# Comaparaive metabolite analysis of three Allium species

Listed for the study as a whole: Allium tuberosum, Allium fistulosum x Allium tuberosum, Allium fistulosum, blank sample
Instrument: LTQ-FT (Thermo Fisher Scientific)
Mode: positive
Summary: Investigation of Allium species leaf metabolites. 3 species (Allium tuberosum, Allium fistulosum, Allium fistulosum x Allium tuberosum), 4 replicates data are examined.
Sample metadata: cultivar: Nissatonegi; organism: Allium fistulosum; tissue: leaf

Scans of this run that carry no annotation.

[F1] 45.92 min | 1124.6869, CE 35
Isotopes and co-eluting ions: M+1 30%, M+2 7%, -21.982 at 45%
abundant, >25%: [1065.786, 1066.656, 1106.676]
less abundant, 5-25%: [995.621, 1067.776, 1096.443, 1105.800]
low abundance, <5%: [864.531, 994.599, 1038.710, 1107.801]

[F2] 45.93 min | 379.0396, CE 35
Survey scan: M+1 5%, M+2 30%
abundant, >25%: [310.039, 311.014]

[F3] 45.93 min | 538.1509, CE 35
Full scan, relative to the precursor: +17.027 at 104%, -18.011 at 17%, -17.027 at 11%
abundant, >25%: [438.997, 510.297, 519.485, 520.435, 521.360]
less abundant, 5-25%: [283.067, 308.277, 364.363, 407.056, 429.334, 453.125, 469.899, 478.831, 488.364, 491.153, 491.889, 496.210, 502.152, 522.081, 522.824, 528.585, 529.814]

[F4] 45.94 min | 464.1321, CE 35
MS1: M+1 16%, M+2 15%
abundant, >25%: [193.016, 193.993, 195.092, 209.126, 445.468]
less abundant, 5-25%: [192.029, 196.151, 207.014, 208.139, 210.105, 211.083, 226.021, 227.054, 387.229, 428.040, 446.486]
low abundance, <5%: [149.004, 191.132, 212.995, 298.098, 311.349, 420.849]

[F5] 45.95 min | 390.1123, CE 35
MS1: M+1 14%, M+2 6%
abundant, >25%: [136.897, 296.324, 297.324, 308.116, 372.325]
less abundant, 5-25%: [153.145, 164.037, 165.067, 203.165, 239.179, 251.046, 279.244, 299.721, 313.151, 322.009, 333.406, 344.323, 345.178, 371.262, 373.067, 375.185, 380.367]

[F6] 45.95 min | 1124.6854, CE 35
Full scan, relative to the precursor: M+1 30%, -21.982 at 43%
abundant, >25%: [1065.571, 1066.618, 1106.689]
less abundant, 5-25%: [995.574, 1067.622, 1105.642]
low abundance, <5%: [864.504, 994.651, 1038.677, 1096.605]

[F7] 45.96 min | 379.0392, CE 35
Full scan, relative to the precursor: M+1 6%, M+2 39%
abundant, >25%: [309.999, 310.977]

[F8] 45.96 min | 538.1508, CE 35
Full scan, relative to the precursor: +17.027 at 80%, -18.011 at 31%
abundant, >25%: [469.924, 519.399, 520.428, 521.380, 522.202, 528.656, 529.615]
less abundant, 5-25%: [199.097, 255.293, 269.249, 297.898, 407.161, 439.422, 462.512, 474.799, 492.276, 501.560, 507.566, 509.314, 510.366, 515.033, 517.189]

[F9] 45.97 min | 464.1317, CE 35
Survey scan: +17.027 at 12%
abundant, >25%: [193.000, 194.028, 195.019, 208.134, 209.012]
less abundant, 5-25%: [196.131, 207.137, 210.076, 211.019, 225.985, 227.086, 427.935, 445.143, 446.265, 447.239, 448.224, 454.680]
low abundance, <5%: [290.825, 317.184, 415.297, 431.421, 455.326]

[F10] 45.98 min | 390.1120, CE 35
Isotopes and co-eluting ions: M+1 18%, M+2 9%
abundant, >25%: [137.120, 307.908, 371.379, 372.401]
less abundant, 5-25%: [135.987, 138.145, 153.045, 164.108, 237.077, 251.137, 255.038, 334.970, 347.134, 352.243, 354.003, 355.188, 357.258, 359.029, 360.079, 362.432, 373.051, 380.665]

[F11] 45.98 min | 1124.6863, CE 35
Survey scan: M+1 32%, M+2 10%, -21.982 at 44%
abundant, >25%: [1065.669, 1066.646, 1106.673]
less abundant, 5-25%: [995.727, 1067.654, 1105.667]
low abundance, <5%: [864.547, 994.591, 1038.695, 1062.833, 1096.630, 1107.729]

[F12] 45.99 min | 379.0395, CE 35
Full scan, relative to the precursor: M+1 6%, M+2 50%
abundant, >25%: [310.100, 310.987]

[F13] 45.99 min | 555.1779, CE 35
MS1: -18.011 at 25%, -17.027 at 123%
abundant, >25%: [461.341, 469.255, 482.025, 508.394, 536.536, 537.482, 538.400, 540.142, 543.010, 548.601]
less abundant, 5-25%: [297.856, 381.372, 407.331, 425.920, 467.023, 476.498, 478.002, 493.602, 511.869, 513.488, 529.225, 532.938]

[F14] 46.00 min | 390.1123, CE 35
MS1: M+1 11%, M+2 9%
abundant, >25%: [296.284, 297.366, 308.087]
less abundant, 5-25%: [137.071, 164.057, 298.327, 322.077, 349.115, 361.941, 371.454, 372.345]
low abundance, <5%: [148.944, 165.179, 251.793, 282.081, 304.696, 317.245, 344.212, 354.141, 367.441, 373.276, 374.868]

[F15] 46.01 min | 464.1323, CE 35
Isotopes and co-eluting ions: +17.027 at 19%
abundant, >25%: [193.039, 194.029, 195.047, 208.128, 209.107, 445.299]
less abundant, 5-25%: [192.035, 195.994, 207.183, 209.898, 211.104, 227.096, 428.029, 432.222, 446.481]
low abundance, <5%: [179.098, 213.078, 405.393, 419.942, 443.964, 455.146, 459.234]

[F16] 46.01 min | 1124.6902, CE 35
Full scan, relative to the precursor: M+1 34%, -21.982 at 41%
abundant, >25%: [1065.663, 1066.617, 1106.647]
less abundant, 5-25%: [995.590, 1105.642]
low abundance, <5%: [994.555, 1038.666, 1067.692, 1096.580]

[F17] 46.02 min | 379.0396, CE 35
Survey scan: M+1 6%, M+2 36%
abundant, >25%: [309.954, 310.995]

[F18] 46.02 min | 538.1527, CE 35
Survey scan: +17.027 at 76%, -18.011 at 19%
abundant, >25%: [283.161, 501.883, 519.023, 520.320, 521.096]
less abundant, 5-25%: [269.029, 271.153, 281.080, 296.933, 314.842, 407.950, 425.720, 462.245, 470.023, 472.083, 479.187, 492.327, 503.175, 510.353, 522.202, 529.164, 530.009]

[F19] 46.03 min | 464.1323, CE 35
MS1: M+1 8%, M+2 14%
abundant, >25%: [193.067, 194.072, 195.108, 209.123]
less abundant, 5-25%: [196.104, 207.037, 208.095, 210.182, 211.067, 227.021, 445.252, 446.330]
low abundance, <5%: [191.077, 213.042, 226.280, 283.341, 284.352, 313.065, 383.271, 428.304, 432.253, 448.490]

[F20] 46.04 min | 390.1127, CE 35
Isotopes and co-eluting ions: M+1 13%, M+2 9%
abundant, >25%: [149.054, 282.148, 308.012, 321.939, 371.404, 372.124]
less abundant, 5-25%: [127.007, 137.105, 150.125, 153.100, 167.842, 222.273, 263.175, 325.310, 330.316, 344.359, 352.225, 354.339, 355.053, 361.650, 362.682, 375.134]

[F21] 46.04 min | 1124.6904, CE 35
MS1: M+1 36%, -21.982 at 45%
abundant, >25%: [1065.681, 1066.660]
less abundant, 5-25%: [994.686, 995.637, 1067.713, 1105.648, 1106.660]
low abundance, <5%: [1037.684, 1038.782, 1062.778, 1095.655, 1096.691]

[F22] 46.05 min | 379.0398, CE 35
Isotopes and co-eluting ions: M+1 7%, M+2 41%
abundant, >25%: [309.992, 310.980]

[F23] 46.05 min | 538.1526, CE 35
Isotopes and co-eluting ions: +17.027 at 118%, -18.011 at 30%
abundant, >25%: [282.991, 519.191, 520.425, 521.291]
less abundant, 5-25%: [281.189, 314.886, 383.925, 407.168, 425.754, 457.344, 469.834, 473.026, 474.274, 481.334, 492.397, 501.711, 502.768, 505.204, 507.396, 510.419, 513.218, 522.183]

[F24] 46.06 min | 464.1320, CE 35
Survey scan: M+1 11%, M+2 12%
abundant, >25%: [194.094, 195.047, 209.117]
less abundant, 5-25%: [192.096, 193.091, 210.054, 211.152, 212.775, 226.923, 445.390, 446.470]
low abundance, <5%: [191.017, 249.270, 333.406, 348.108, 349.301, 379.232, 409.247, 427.154, 428.084, 432.290, 454.502]

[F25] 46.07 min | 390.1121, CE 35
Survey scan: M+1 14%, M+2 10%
abundant, >25%: [296.806, 297.771, 372.246]
less abundant, 5-25%: [137.045, 149.036, 282.176, 308.097, 322.137, 371.286, 380.456]
low abundance, <5%: [138.160, 150.069, 166.876, 223.103, 279.761, 281.256, 346.807, 353.262, 357.844, 362.220, 381.330]

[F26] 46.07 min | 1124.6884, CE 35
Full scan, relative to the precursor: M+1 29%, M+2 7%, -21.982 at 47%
abundant, >25%: [1065.624, 1066.630, 1106.612]
less abundant, 5-25%: [994.551, 995.611, 1067.691, 1105.636]
low abundance, <5%: [863.441, 864.521, 1037.692, 1038.665, 1095.672, 1096.665]

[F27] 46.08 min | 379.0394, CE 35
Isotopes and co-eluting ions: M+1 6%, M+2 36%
abundant, >25%: [309.980, 310.969]

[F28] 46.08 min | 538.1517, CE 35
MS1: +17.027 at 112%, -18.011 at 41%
abundant, >25%: [519.522, 520.623, 521.393]
less abundant, 5-25%: [267.056, 281.232, 283.141, 331.043, 364.013, 407.913, 409.016, 411.698, 425.909, 439.283, 481.327, 492.031, 501.535, 507.244, 510.334, 517.599, 522.382, 528.559, 529.428]

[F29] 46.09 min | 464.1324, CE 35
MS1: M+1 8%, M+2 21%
abundant, >25%: [193.160, 194.106, 194.991, 208.055, 209.008]
less abundant, 5-25%: [178.983, 192.066, 196.023, 207.137, 210.076, 210.934, 227.123, 428.310, 446.401, 449.177]
low abundance, <5%: [197.027, 213.183, 323.280, 344.076, 408.980, 418.193, 420.729]

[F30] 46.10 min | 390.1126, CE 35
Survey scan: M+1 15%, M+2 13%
abundant, >25%: [137.158, 307.865, 344.354]
less abundant, 5-25%: [119.026, 135.137, 153.087, 164.179, 165.112, 180.192, 248.754, 275.991, 282.101, 307.004, 320.337, 321.912, 343.385, 348.792, 361.143, 363.332, 375.035, 376.009, 380.412]
